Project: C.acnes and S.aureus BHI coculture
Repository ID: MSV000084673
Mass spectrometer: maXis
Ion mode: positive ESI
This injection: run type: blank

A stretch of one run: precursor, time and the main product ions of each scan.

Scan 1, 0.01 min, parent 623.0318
strong (>30%): 540.006 623.031 477.989 558.017
medium (5-30%): 393.970 475.994 455.987 413.976 415.973 331.953

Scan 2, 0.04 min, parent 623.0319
strong (>30%): 540.005 623.032 477.989 558.016
medium (5-30%): 393.971 475.993 455.987 415.972 413.976 331.954

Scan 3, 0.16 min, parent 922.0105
strong (>30%): 922.007
medium (5-30%): 644.003 789.970 623.136 276.167 558.378

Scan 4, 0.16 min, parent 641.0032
strong (>30%): 602.022 603.026
medium (5-30%): 641.008 227.016 539.997 250.935 340.048

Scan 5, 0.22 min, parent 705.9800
strong (>30%): 622.034 644.008
medium (5-30%): 602.026 623.033 607.197 705.976 540.002 582.024 603.030 645.020

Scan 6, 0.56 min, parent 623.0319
strong (>30%): 623.032 540.006 477.990 558.017
medium (5-30%): 475.994 393.970 455.987 413.977 415.973 541.009

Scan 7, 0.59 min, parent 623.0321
strong (>30%): 623.032 540.006 477.990 558.017
medium (5-30%): 475.995 393.970 455.988 413.977 415.973 331.954

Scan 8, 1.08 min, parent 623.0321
strong (>30%): 623.031 540.005 477.988 558.016
medium (5-30%): 475.993 393.969 455.986 413.975 415.971 541.009

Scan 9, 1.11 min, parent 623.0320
strong (>30%): 623.032 540.006 477.990 558.018
medium (5-30%): 475.994 393.971 455.987 415.973 413.977 331.954

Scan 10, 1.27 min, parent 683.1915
strong (>30%): 622.028
medium (5-30%): 310.104 282.107 258.112 439.147 623.031 147.072 585.221 130.047 241.083

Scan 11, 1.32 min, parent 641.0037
strong (>30%): 602.028
medium (5-30%): 582.012 258.926 228.070 453.991 565.152 506.871

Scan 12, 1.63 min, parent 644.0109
strong (>30%): 644.012
medium (5-30%): 602.028 458.718 295.981 425.959 381.027

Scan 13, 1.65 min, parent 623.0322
strong (>30%): 623.031 540.006 477.989 558.016
medium (5-30%): 475.995 393.970 455.987 413.977 415.972 331.954

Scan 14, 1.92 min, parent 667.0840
strong (>30%): 622.026
medium (5-30%): 623.033 558.005 540.023 331.972 329.955 152.056

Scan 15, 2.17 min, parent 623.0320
strong (>30%): 623.032 540.005 477.990 558.017
medium (5-30%): 475.994 393.971 455.987 413.977 415.972 541.009

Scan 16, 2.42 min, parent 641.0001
strong (>30%): 602.020 311.001
medium (5-30%): 582.013 391.063 301.125 429.031 426.111

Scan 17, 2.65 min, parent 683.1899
strong (>30%): 622.029
medium (5-30%): 623.032 147.075 282.104 310.101 439.144
weak (<5%): 540.000 276.120

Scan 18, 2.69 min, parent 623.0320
strong (>30%): 540.006 623.032 477.989 558.017
medium (5-30%): 475.993 393.971 455.987 413.976 415.972 541.009

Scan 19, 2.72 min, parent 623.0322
strong (>30%): 540.006 623.032 477.989 558.017
medium (5-30%): 393.971 475.995 455.987 413.977 415.973 541.009

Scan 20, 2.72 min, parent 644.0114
strong (>30%): 644.013
medium (5-30%): 420.433 603.033 287.024 290.875 602.014

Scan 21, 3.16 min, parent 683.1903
strong (>30%): 622.028
medium (5-30%): 623.028 147.075 310.101 130.051 421.134 540.003 439.142 282.113
weak (<5%): 393.968

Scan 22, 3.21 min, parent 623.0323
strong (>30%): 540.005 623.032 477.989 558.016
medium (5-30%): 475.993 393.970 455.987 413.976 415.972 331.953

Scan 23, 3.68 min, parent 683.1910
strong (>30%): 622.030
medium (5-30%): 147.075 623.035 310.107 258.109 540.008 421.135 130.051 282.108 439.144

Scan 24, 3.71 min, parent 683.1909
strong (>30%): 622.031
medium (5-30%): 310.105 147.077 439.147 258.108 282.104 241.082 623.036 540.017 130.051

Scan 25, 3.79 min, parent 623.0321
strong (>30%): 623.032 540.005 477.989 558.016
medium (5-30%): 475.993 393.970 455.987 413.976 415.972 331.954

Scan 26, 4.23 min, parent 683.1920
strong (>30%): 622.028 282.108
medium (5-30%): 421.136 310.105 258.108 147.075 130.048 241.081 623.031 276.116

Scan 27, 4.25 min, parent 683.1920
strong (>30%): 622.029 310.103
medium (5-30%): 258.106 282.108 147.077 421.135 241.083 130.049 439.152 153.065

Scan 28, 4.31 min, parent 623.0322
strong (>30%): 540.006 623.033 477.989 558.017
medium (5-30%): 475.995 393.971 455.987 415.973 413.977 541.009

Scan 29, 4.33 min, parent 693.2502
strong (>30%): 622.030 321.155
medium (5-30%): 540.003 129.104 155.088 152.058 349.147 344.190 478.178 201.124

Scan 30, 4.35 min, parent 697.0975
strong (>30%): 622.029
medium (5-30%): 623.038 540.002 264.104 596.262 129.102 624.046
weak (<5%): 137.070 287.098 322.153

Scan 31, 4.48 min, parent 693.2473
strong (>30%): 622.029
medium (5-30%): 349.150 321.154 136.061 478.192 274.089 167.081 110.071 323.166 539.999

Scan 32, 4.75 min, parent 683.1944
strong (>30%): 622.028
medium (5-30%): 147.073 310.102 258.110 439.150 241.080 623.024 438.166 236.103 282.105

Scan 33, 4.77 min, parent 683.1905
strong (>30%): 622.029
medium (5-30%): 310.101 258.108 130.050 282.109 147.075 439.148 229.157 623.046 421.138

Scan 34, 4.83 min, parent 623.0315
strong (>30%): 540.007 623.033 477.990 558.017
medium (5-30%): 475.994 393.970 455.987 413.978 415.972 331.953

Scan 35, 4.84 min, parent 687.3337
strong (>30%): 229.155 440.254
medium (5-30%): 288.118 212.100 230.157 147.078 217.082 199.070 183.152 189.084

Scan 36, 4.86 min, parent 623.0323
strong (>30%): 623.030 540.005 477.989 558.015
medium (5-30%): 393.969 475.992 455.987 413.976 415.972 331.953

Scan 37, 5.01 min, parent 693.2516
strong (>30%): 622.029
medium (5-30%): 478.190 321.156 349.147 102.053 152.055 254.088 173.121 201.120 215.137

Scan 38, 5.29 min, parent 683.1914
strong (>30%): 622.028 147.076
medium (5-30%): 282.109 439.145 623.031 310.097 130.048 567.199 422.145 269.112

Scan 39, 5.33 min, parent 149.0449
strong (>30%): 134.013

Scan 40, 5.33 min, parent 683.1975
strong (>30%): 622.028
medium (5-30%): 310.107 282.105 439.142 623.026 241.085 258.112 147.076 421.136 540.003

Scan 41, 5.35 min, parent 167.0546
strong (>30%): 151.023 133.012 103.053 120.082 115.003 167.056 124.087
medium (5-30%): 149.047 135.011 138.995

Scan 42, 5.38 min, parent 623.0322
strong (>30%): 540.006 623.032 477.990 558.017
medium (5-30%): 393.970 475.993 455.987 413.977 415.973 331.954

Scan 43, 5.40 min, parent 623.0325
strong (>30%): 540.005 623.031 477.988 558.016
medium (5-30%): 475.992 393.969 455.988 413.976 415.972 541.008

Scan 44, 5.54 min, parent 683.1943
strong (>30%): 622.030
medium (5-30%): 310.104 147.073 282.117 241.086 258.110 623.025 421.133 567.206 130.048

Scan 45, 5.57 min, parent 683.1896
strong (>30%): 622.028
medium (5-30%): 310.103 439.155 258.111 623.034 282.108 147.076 130.050 421.130 540.004

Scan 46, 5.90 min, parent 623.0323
strong (>30%): 540.006 623.031 477.990 558.016
medium (5-30%): 475.993 393.970 455.988 413.976 415.972 541.009

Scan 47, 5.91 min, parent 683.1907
strong (>30%): 622.030
medium (5-30%): 310.104 623.034 282.108 147.074 258.107 540.006 197.122 549.194 284.126

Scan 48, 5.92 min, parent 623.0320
strong (>30%): 623.032 540.006 477.988 558.017
medium (5-30%): 393.971 475.993 455.987 413.977 415.971 541.009

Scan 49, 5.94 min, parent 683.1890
strong (>30%): 622.026
medium (5-30%): 310.099 623.030 540.008 147.077 258.111 439.143 240.099 283.108 282.111

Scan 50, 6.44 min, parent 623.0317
strong (>30%): 540.006 623.032 477.990 558.017
medium (5-30%): 475.994 393.971 455.987 413.976 415.972 541.009

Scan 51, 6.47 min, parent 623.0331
strong (>30%): 623.032 540.006 477.989 558.015
medium (5-30%): 475.993 393.970 455.986 413.976 415.971 541.008

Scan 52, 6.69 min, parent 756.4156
strong (>30%): 490.160 201.122 176.036 247.074 264.102 375.135 284.160 472.149 357.121
medium (5-30%): 219.079

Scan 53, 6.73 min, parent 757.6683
strong (>30%): 176.037 247.074 490.161 201.124 264.100 129.101 375.135 229.121 200.103 219.079

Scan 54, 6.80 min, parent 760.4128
strong (>30%): 176.036 201.123 247.075 490.161 229.117 219.079 129.101 264.100
medium (5-30%): 286.141 375.134

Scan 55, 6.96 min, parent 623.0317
strong (>30%): 623.032 540.006 477.989 558.016
medium (5-30%): 393.972 475.994 455.988 413.977 415.972 541.008

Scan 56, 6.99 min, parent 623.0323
strong (>30%): 540.005 623.033 477.990 558.016
medium (5-30%): 475.993 393.970 455.987 413.976 415.972 541.009

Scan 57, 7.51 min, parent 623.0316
strong (>30%): 540.006 623.032 477.989 558.016
medium (5-30%): 393.970 475.994 455.988 413.976 415.973 541.010

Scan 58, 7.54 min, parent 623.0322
strong (>30%): 540.006 623.031 477.990 558.017
medium (5-30%): 393.969 475.994 455.987 413.976 541.009 415.973

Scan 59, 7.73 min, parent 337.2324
strong (>30%): 137.066 181.159 337.232 211.055 124.083 265.275 293.041

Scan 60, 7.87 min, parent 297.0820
strong (>30%): 283.030 225.043 266.998 284.031
medium (5-30%): 281.050 265.018 267.998 285.028 248.988 226.044

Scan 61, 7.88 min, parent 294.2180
strong (>30%): 283.032 266.998 225.042
medium (5-30%): 281.048 265.019 221.159 247.010 182.084 229.003 294.218

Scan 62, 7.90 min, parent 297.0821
strong (>30%): 283.030 266.998
medium (5-30%): 225.044 281.052 265.021 285.029 284.028 227.020 267.996 226.044

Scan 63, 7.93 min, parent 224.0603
strong (>30%): 207.034 190.998 209.012
medium (5-30%): 214.976 211.006 149.041 222.127 182.088 132.965 192.998

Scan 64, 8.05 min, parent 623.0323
strong (>30%): 540.006 623.031 477.989 558.016
medium (5-30%): 393.971 475.993 455.988 413.976 541.010 415.972

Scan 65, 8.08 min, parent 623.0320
strong (>30%): 540.006 623.032 477.990 558.017
medium (5-30%): 475.994 393.971 455.987 413.977 331.954 415.973

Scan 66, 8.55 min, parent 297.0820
strong (>30%): 283.030 267.000 225.043 284.030
medium (5-30%): 281.048 268.003 265.019 266.016 285.018 207.035

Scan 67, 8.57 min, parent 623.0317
strong (>30%): 623.033 540.007 477.990 558.017
medium (5-30%): 475.994 393.972 455.988 415.971 413.977 541.010

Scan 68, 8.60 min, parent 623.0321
strong (>30%): 540.006 623.032 477.988 558.016
medium (5-30%): 393.971 475.994 455.987 415.972 413.977 541.011

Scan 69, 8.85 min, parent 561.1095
strong (>30%): 561.109
medium (5-30%): 559.524 310.308 229.045 355.074 281.295 253.014 287.009 313.140 223.072

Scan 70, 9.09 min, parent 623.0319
strong (>30%): 540.006 623.032 477.989 558.017
medium (5-30%): 393.970 475.994 455.986 415.973 413.977 331.953

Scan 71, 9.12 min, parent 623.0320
strong (>30%): 540.006 623.032 477.990 558.016
medium (5-30%): 393.971 475.993 455.987 413.976 331.954 415.971

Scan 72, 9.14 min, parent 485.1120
strong (>30%): 485.111 301.059
medium (5-30%): 227.039 225.041 299.061 226.043 300.062 287.006 223.066 302.066

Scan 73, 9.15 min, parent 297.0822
strong (>30%): 283.030 267.000
medium (5-30%): 225.044 281.048 284.033 265.020 285.026 226.041 135.113 268.008

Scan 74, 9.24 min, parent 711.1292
strong (>30%): 711.127
medium (5-30%): 359.029 708.169 357.064 708.494 167.056 360.024 417.032 361.022 356.068

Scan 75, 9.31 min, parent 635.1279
strong (>30%): 635.127
medium (5-30%): 299.061 356.071 224.072 300.058 355.063 301.064 361.020 226.044 357.064

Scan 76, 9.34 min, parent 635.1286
strong (>30%): 635.130
medium (5-30%): 358.068 361.033 355.065 225.038 376.074 359.073 301.052 374.079
weak (<5%): 279.128

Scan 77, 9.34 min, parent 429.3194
strong (>30%): 429.318
medium (5-30%): 171.012 387.194
weak (<5%): 182.130 155.018 119.088 132.985 193.133 427.308 137.072

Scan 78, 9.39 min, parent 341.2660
strong (>30%): 341.265
medium (5-30%): 145.103 258.038 129.049 97.103 121.107 189.110 151.039 265.123 124.045

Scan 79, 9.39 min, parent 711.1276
strong (>30%): 711.127
medium (5-30%): 360.028 361.030 359.020 301.060 357.064
weak (<5%): 299.064 416.036 346.969 417.028

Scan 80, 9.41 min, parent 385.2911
strong (>30%): 385.291
medium (5-30%): 209.071 279.236 350.225 199.111 241.152 225.111 137.097 271.083 204.065

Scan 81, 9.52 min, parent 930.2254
strong (>30%): 930.228 356.069 357.069 355.067 223.062 359.025 299.060 360.029 358.068
medium (5-30%): 300.059

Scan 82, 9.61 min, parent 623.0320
strong (>30%): 540.007 623.033 477.990 558.018
medium (5-30%): 475.995 393.971 455.989 413.978 415.973 541.010

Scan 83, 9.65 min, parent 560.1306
strong (>30%): 560.133
medium (5-30%): 301.060 359.067 225.045 357.068 356.072 302.059 358.067 223.061 286.011

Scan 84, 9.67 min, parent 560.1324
strong (>30%): 560.131
medium (5-30%): 301.058 358.068 223.062 357.070 300.066 226.046 227.040 287.005 302.058

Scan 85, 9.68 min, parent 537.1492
strong (>30%): 355.069 299.062 285.008 225.044 223.063 282.277
medium (5-30%): 356.072 303.019 266.999 286.010

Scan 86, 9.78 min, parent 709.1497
strong (>30%): 709.145
medium (5-30%): 223.062 357.067 355.069 356.066 225.059 299.063 300.061 225.039 226.038

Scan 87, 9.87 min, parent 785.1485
strong (>30%): 785.144
medium (5-30%): 223.059 359.028 361.026 356.087 285.010 416.037 360.028 362.021 373.106

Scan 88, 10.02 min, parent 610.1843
strong (>30%): 355.069 239.095 299.062 285.009 167.055
medium (5-30%): 418.997 356.071 300.064 357.064 303.022

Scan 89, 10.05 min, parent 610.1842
strong (>30%): 355.070 239.094 299.061 285.010 167.055 356.069
medium (5-30%): 418.994 303.020 357.068 300.062

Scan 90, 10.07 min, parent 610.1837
strong (>30%): 355.070 239.095 299.061 285.009 167.055 356.070
medium (5-30%): 418.996 357.067 300.062 303.021

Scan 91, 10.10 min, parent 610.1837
strong (>30%): 355.069 239.095 299.061 285.009 356.070 167.055
medium (5-30%): 418.995 357.068 303.020 240.095

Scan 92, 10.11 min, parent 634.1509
strong (>30%): 634.151
medium (5-30%): 357.068 358.068 301.060 356.072 287.008 225.049 223.062 224.065 359.064

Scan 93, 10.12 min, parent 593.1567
strong (>30%): 285.010 355.068 299.063 239.095 167.055 356.072
medium (5-30%): 303.020 418.996 286.009 240.096

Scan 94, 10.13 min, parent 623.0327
strong (>30%): 540.006 623.031 477.989 558.016
medium (5-30%): 475.993 393.970 455.987 413.976 415.972 541.010

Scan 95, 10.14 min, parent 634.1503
strong (>30%): 634.150
medium (5-30%): 358.067 357.066 225.058 301.059 300.062 356.072 223.065 224.063 362.026

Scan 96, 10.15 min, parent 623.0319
strong (>30%): 540.007 623.033 477.990 558.017
medium (5-30%): 475.995 393.971 455.988 413.978 415.973 331.955

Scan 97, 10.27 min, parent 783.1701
strong (>30%): 783.172 357.067 355.069 299.065
medium (5-30%): 356.076 223.062 359.026 360.031 358.064 430.086

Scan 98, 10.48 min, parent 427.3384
strong (>30%): 427.338
medium (5-30%): 425.175 382.237 315.115 298.158
weak (<5%): 382.194 425.214 295.028 311.294 343.146

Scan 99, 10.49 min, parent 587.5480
strong (>30%): 587.551 558.014
medium (5-30%): 586.043 455.989 118.084 321.165 132.103 277.148 475.989 447.273

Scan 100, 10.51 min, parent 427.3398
strong (>30%): 427.339
medium (5-30%): 425.289 171.012 279.247 223.096 283.105 162.053 127.085 181.086 206.075
